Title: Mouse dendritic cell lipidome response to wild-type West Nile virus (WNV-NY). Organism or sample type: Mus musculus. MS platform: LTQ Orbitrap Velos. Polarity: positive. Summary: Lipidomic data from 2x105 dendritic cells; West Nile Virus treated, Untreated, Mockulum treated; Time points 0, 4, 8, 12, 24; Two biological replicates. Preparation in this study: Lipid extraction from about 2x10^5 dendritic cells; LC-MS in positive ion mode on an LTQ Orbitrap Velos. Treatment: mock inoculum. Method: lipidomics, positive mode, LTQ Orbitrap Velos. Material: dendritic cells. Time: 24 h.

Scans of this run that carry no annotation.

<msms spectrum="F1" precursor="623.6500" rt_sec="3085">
<mz>312.3064 417.1705 510.1955 511.1722 566.3588 567.2580</mz>
<intensity>100 6 4 7 7 26</intensity>
</msms>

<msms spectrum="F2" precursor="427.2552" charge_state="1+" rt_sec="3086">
<mz>179.0025 180.9821 182.9978 194.9979 196.9771 197.0135 198.9928 210.9929 212.9715 213.0085 214.9878 229.0036 230.9828 247.0662 263.0612 265.0767 279.0563 279.0927 281.0718 295.0877 297.0670 345.1757 347.1558 427.2555</mz>
<intensity>6 12 4 30 21 44 27 43 4 46 46 100 5 9 20 57 18 18 45 10 23 6 6 70</intensity>
</msms>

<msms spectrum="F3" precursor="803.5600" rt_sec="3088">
<mz>183.1386 203.1627 204.1162 219.0801 220.0660 221.0575 674.5399 729.5613 730.4882 785.6101 786.4780 803.5675</mz>
<intensity>5 5 4 100 85 24 6 7 14 16 53 6</intensity>
</msms>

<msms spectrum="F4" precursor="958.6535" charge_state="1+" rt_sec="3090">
<mz>317.1679 338.6958 407.2562 442.1998 499.2995 562.4821 593.5198 621.3152 627.4579 632.2868 636.4232 642.6724 647.6055 652.6088 661.8008 664.6984 677.6248 704.4585 720.4600 790.6285 794.2229 829.5383 887.3911 898.4835 902.7440 924.4312 940.5117 941.7714</mz>
<intensity>12 13 13 5 5 5 13 100 13 9 18 16 6 8 6 6 7 19 12 6 4 5 12 7 6 5 11 30</intensity>
</msms>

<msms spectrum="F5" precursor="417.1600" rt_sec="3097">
<mz>117.0110 147.0218 147.1180 159.0218 165.0326 189.1654 210.9938 215.0851 215.1451 223.0533 229.0044 271.2074 279.1171 305.0363 331.0883 353.1915 361.0996 387.1523 417.1625</mz>
<intensity>19 7 4 1 7 1 2 2 1 1 7 1 1 4 2 1 15 2 100</intensity>
</msms>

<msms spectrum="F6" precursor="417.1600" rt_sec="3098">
<mz>147.0236 165.0540 210.9764 279.2289 305.0550 335.2119 361.1077 387.1939</mz>
<intensity>4 4 5 9 13 13 100 8</intensity>
</msms>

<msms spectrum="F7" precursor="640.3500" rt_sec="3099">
<mz>388.1841 433.1761 434.2455 583.5242 584.4111 622.3011 623.3959</mz>
<intensity>5 14 26 11 33 11 100</intensity>
</msms>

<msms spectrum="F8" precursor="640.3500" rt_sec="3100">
<mz>433.2863 434.2060 583.1945 584.3203 622.5430 623.4068</mz>
<intensity>12 18 7 36 12 100</intensity>
</msms>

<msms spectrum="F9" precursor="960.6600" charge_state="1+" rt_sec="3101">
<mz>219.2766 275.1484 309.3622 314.2647 340.3846 349.3598 369.1481 390.3738 403.2981 578.5752 583.7867 621.3464 622.4561 623.4311 633.8039 636.5886 651.4543 661.7386 689.5986 720.0388 792.4490 794.5746 856.7196 921.2789 925.9587 929.3199 942.6515 943.7505</mz>
<intensity>6 13 6 18 100 11 10 6 12 4 10 52 76 31 14 15 7 20 10 8 6 5 5 10 14 11 20 44</intensity>
</msms>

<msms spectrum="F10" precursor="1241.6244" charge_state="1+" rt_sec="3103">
<mz>283.2718 453.1179 509.3828 613.6375 621.4745 791.5710 793.0321 862.7380 995.3480 1011.7231 1121.0677 1223.5570</mz>
<intensity>27 5 4 9 100 6 11 20 12 5 8 15</intensity>
</msms>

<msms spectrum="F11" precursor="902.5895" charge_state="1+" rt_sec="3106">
<mz>211.1817 278.0923 353.2375 409.3786 457.3327 458.1880 466.2057 467.5041 485.4319 548.3722 603.6770 605.6045 621.3490 708.9570 753.6237 760.4358 813.9521 828.5254 839.6608 845.3684 858.4819 867.0288 884.4724 885.9530</mz>
<intensity>8 5 5 12 6 9 14 9 6 4 100 5 5 7 4 11 6 5 11 5 7 6 37 39</intensity>
</msms>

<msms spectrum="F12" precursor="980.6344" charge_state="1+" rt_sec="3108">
<mz>276.0392 341.8251 429.1812 447.4599 465.3922 503.0109 551.6079 622.2750 627.6809 643.4247 649.2005 660.5111 667.3698 692.4009 714.3643 724.7434 762.3303 832.7195 860.5441 874.5256 875.7955 887.4651 913.7566 930.6370 945.5905 950.8822 962.4348 972.3945</mz>
<intensity>16 28 13 25 7 9 13 11 37 100 18 10 40 11 16 7 34 31 22 22 18 12 11 13 32 22 89 29</intensity>
</msms>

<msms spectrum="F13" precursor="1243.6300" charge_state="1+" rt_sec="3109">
<mz>593.4380 621.4025 622.5107 623.5768 808.4363 812.5377 1015.7931 1123.7202 1137.7524 1234.8889</mz>
<intensity>10 39 100 54 5 8 6 10 5 31</intensity>
</msms>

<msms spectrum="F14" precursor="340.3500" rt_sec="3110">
<mz>241.2409 255.2651 269.3025 304.3621 305.3437 322.3647 323.3566</mz>
<intensity>4 4 4 54 29 100 54</intensity>
</msms>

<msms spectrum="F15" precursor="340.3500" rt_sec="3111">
<mz>304.3375 305.3309 322.3667 323.3397</mz>
<intensity>54 17 100 34</intensity>
</msms>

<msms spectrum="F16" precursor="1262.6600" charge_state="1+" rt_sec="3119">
<mz>776.0861 821.7811 919.7209 951.8240 952.4709 1057.5286</mz>
<intensity>5 10 17 100 7 14</intensity>
</msms>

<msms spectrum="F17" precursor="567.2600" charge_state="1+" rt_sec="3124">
<mz>109.0688 130.0363 135.0289 223.0532 224.0548 225.0568 236.0043 279.1170 280.1240 281.1235 318.1965 377.0939 378.0976 379.1002 385.0362 455.0324 455.1349 502.8706 509.1769 510.1910 511.1954 564.0449 565.2571 567.2592</mz>
<intensity>1 1 1 3 2 2 1 3 2 2 1 5 11 11 1 1 4 2 2 4 13 1 1 100</intensity>
</msms>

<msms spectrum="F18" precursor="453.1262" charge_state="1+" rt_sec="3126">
<mz>143.0871 147.0222 159.0822 175.0173 205.0436 223.0544 224.0576 241.0649 279.1174 297.1283 397.0645 453.1279</mz>
<intensity>5 4 9 7 4 100 4 32 7 5 29 23</intensity>
</msms>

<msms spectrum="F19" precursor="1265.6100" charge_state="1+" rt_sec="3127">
<mz>643.3771 644.3639 645.3743</mz>
<intensity>61 100 56</intensity>
</msms>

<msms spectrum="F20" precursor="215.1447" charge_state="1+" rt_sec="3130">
<mz>145.0915 159.0279 173.0709 187.1968 197.1325</mz>
<intensity>4 100 5 9 11</intensity>
</msms>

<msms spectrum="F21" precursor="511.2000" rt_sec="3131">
<mz>175.0170 223.0540 224.0573 225.0594 241.0647 242.0681 243.0694 279.1170 280.1204 281.1230 297.1286 298.1312 299.1335 397.0633 398.0668 399.0698 453.1270 454.1302 455.1330 511.1959</mz>
<intensity>3 74 64 25 9 10 4 14 19 10 5 8 5 5 13 9 11 64 64 100</intensity>
</msms>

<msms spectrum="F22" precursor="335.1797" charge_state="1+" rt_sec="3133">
<mz>205.0580 213.1588 215.1199 223.0266 243.1577 271.2024 277.1843 279.1332 281.1952</mz>
<intensity>5 7 9 22 39 41 9 100 6</intensity>
</msms>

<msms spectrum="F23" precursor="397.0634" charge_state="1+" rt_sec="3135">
<mz>159.0785 223.0561 239.0455 241.0416 325.2866 379.3397</mz>
<intensity>5 100 4 14 8 4</intensity>
</msms>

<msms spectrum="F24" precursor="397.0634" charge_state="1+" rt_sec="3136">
<mz>159.0731 223.0212 241.0022 325.2545 379.2876</mz>
<intensity>4 100 14 8 5</intensity>
</msms>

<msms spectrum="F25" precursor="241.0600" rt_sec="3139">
<mz>143.0839 147.0184 185.1649 213.1509 223.0885 224.2163</mz>
<intensity>19 12 7 6 100 4</intensity>
</msms>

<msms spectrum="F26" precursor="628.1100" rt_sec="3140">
<mz>269.3012 341.3431 342.3105</mz>
<intensity>6 100 16</intensity>
</msms>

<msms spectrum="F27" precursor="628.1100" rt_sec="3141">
<mz>269.2865 341.3515 342.3463 611.5979</mz>
<intensity>5 100 20 4</intensity>
</msms>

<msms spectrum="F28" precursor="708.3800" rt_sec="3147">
<mz>184.0751 185.0785 186.0796 335.1800 509.1895 565.2528 621.3153</mz>
<intensity>100 31 8 4 22 14 99</intensity>
</msms>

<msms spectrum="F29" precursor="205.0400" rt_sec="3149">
<mz>141.0711 142.0789 157.0660 158.0740 159.0817 169.0775 177.0478 187.0324 205.0431</mz>
<intensity>7 8 1 2 1 5 1 20 100</intensity>
</msms>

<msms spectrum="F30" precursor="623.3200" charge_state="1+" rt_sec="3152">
<mz>147.1180 148.1216 189.1654 190.1686 239.0484 244.9994 295.1115 296.1147 321.0313 377.0960 378.0981 379.0994 433.1577 434.1608 435.1635 623.3225</mz>
<intensity>6 3 2 1 1 5 2 2 2 3 4 2 18 32 15 100</intensity>
</msms>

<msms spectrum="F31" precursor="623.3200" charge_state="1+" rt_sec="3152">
<mz>239.1107 280.1340 295.1266 296.1465 321.1061 336.1919 351.1996 352.2515 377.1255 378.1464 433.1697 434.1789 435.1916 453.1305 454.2563 509.2288 510.2475 511.2366 566.3088 567.3070</mz>
<intensity>4 5 7 5 6 7 5 8 11 11 62 100 31 5 8 8 23 14 28 39</intensity>
</msms>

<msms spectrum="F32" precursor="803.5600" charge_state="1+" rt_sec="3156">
<mz>203.1636 219.1181 220.1516 221.1573 561.2055 618.3229 730.2103 768.7280 785.7540 786.5498</mz>
<intensity>4 100 73 18 4 5 15 5 17 43</intensity>
</msms>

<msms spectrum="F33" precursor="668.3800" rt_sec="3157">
<mz>336.1831 510.1932 511.1954 566.2563 567.2590 622.3192 623.3226</mz>
<intensity>4 8 14 6 15 12 100</intensity>
</msms>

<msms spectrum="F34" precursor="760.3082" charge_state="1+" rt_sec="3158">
<mz>184.0751 314.3082 760.3088</mz>
<intensity>92 100 96</intensity>
</msms>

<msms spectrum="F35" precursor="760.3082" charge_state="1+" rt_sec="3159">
<mz>184.0153 268.3204 314.2828 315.3445 508.0345 520.1674 550.2596 648.3787 742.1156</mz>
<intensity>98 8 100 8 30 6 4 4 6</intensity>
</msms>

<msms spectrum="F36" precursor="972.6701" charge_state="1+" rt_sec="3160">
<mz>245.1010 260.1965 355.4370 505.5645 597.5658 602.3190 621.3994 626.1851 627.8338 643.3716 650.3864 673.6302 692.6260 700.6141 701.9135 800.9664 804.9293 820.2413 842.8126 869.7292 884.8348 887.8958 912.7965 915.7798 918.8016 943.0186 952.7277 956.0132</mz>
<intensity>7 12 14 22 11 6 100 10 13 30 14 19 6 9 6 21 7 8 16 10 39 12 20 10 15 36 16 19</intensity>
</msms>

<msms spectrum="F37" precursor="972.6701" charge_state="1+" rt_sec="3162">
<mz>408.4266 463.4493 464.1323 565.5261 571.8101 588.3923 602.5220 621.1791 629.3350 645.6649 687.8522 690.4175 713.4347 719.8402 761.7209 787.7032 842.8267 844.7538 856.7379 858.5474 928.7025 930.0183 930.8102 937.6523</mz>
<intensity>12 9 11 8 20 5 10 100 15 21 18 14 6 9 10 7 7 15 9 10 25 14 9 14</intensity>
</msms>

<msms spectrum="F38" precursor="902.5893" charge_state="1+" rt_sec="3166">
<mz>284.1714 363.2635 592.5372 603.4781 621.2910 774.7074 813.8708 857.5175 867.6403 884.8489 885.9248</mz>
<intensity>11 7 6 32 22 8 8 100 6 8 15</intensity>
</msms>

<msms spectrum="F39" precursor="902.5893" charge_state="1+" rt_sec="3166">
<mz>566.4575 601.5659 603.7480 621.4292 723.0665 841.4410 857.5596 858.4283 884.4336 885.7800 892.5953</mz>
<intensity>5 6 35 19 7 6 100 5 6 13 6</intensity>
</msms>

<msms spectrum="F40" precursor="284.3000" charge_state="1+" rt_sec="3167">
<mz>114.0927 128.1397 158.1717 179.2012 228.2028 249.3023 266.3090 267.2613</mz>
<intensity>4 4 13 9 7 49 44 100</intensity>
</msms>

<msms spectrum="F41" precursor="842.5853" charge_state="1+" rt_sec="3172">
<mz>241.2376 283.1985 309.2578 360.3515 381.3781 386.8625 433.3640 438.2610 503.1557 544.2045 577.3567 598.1731 615.0649 624.4425 637.1207 702.5679 751.9987 766.6179 782.7423 784.6498 787.6407 806.3943 807.5839 810.7185 812.2910 816.7050 824.4200 825.8123</mz>
<intensity>32 25 38 28 46 25 48 32 28 27 25 27 49 51 48 24 56 32 56 52 86 48 46 39 23 48 100 75</intensity>
</msms>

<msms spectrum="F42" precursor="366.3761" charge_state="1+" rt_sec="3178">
<mz>102.1220 135.1029 177.1882 184.1819 198.1929 212.1926 226.2140 240.2948 265.3303 268.3174 296.2888 331.3582 348.4269 349.4301</mz>
<intensity>100 4 4 13 26 19 26 15 16 21 20 8 10 14</intensity>
</msms>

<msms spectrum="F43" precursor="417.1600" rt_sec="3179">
<mz>117.0110 147.0218 147.1182 165.0326 210.9938 215.0851 229.0045 305.0365 331.0889 361.0996 387.1519 417.1625</mz>
<intensity>43 10 4 11 3 2 9 5 5 23 6 100</intensity>
</msms>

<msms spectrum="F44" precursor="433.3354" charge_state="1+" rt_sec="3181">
<mz>98.9852 147.1182 149.0246 151.0170 161.1335 163.0179 167.0351 189.1652 215.1449 223.0538 226.9882 244.9996 279.1168 321.0313 377.0950</mz>
<intensity>19 48 69 5 5 5 4 8 10 10 5 96 11 57 100</intensity>
</msms>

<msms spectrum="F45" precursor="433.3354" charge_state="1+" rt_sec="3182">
<mz>85.0743 127.0870 141.1094 245.0462 275.1190 279.0900 289.1533 293.1419 307.1417 320.9972 377.0815 415.3904</mz>
<intensity>14 19 18 5 17 9 16 29 16 13 100 6</intensity>
</msms>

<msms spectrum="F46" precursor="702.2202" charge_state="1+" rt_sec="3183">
<mz>184.0426 223.0450 313.3917 339.2833 355.1374 364.3905 371.2705 390.2813 426.2005 429.1356 445.1490 450.2421 457.4633 484.1840 496.2919 519.2877 532.2706 536.4954 555.6202 561.7683 641.8251 644.4792 646.4096 667.2057 683.4710 684.6478 685.6044 694.6418</mz>
<intensity>24 17 25 34 23 90 56 38 15 90 86 28 15 26 66 44 16 35 23 15 19 30 49 100 16 78 63 28</intensity>
</msms>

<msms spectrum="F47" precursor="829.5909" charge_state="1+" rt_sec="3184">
<mz>203.1426 219.0963 573.5787 611.4197 773.6173 784.7349 811.7025 812.5131 829.5801</mz>
<intensity>7 100 5 5 5 4 5 6 15</intensity>
</msms>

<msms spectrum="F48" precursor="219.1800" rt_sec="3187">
<mz>95.0501 105.0458 141.0018 203.1450 219.1764</mz>
<intensity>4 5 19 6 100</intensity>
</msms>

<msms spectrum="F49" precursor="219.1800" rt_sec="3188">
<mz>97.0564 121.0858 132.9313 135.0253 141.0337 145.1345 161.1313 163.0179 177.1369 201.0651 203.2189 204.1964 212.8664</mz>
<intensity>11 12 6 6 100 19 9 11 10 28 22 5 6</intensity>
</msms>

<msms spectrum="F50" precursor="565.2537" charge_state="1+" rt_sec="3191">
<mz>241.2251 271.1652 279.0626 281.2613 309.3430 335.1510 453.1293 509.2178</mz>
<intensity>5 10 5 8 9 16 8 100</intensity>
</msms>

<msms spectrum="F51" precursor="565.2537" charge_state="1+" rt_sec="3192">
<mz>271.1799 279.0779 281.3188 309.3218 335.1520 453.1495 509.2279</mz>
<intensity>9 5 8 9 17 7 100</intensity>
</msms>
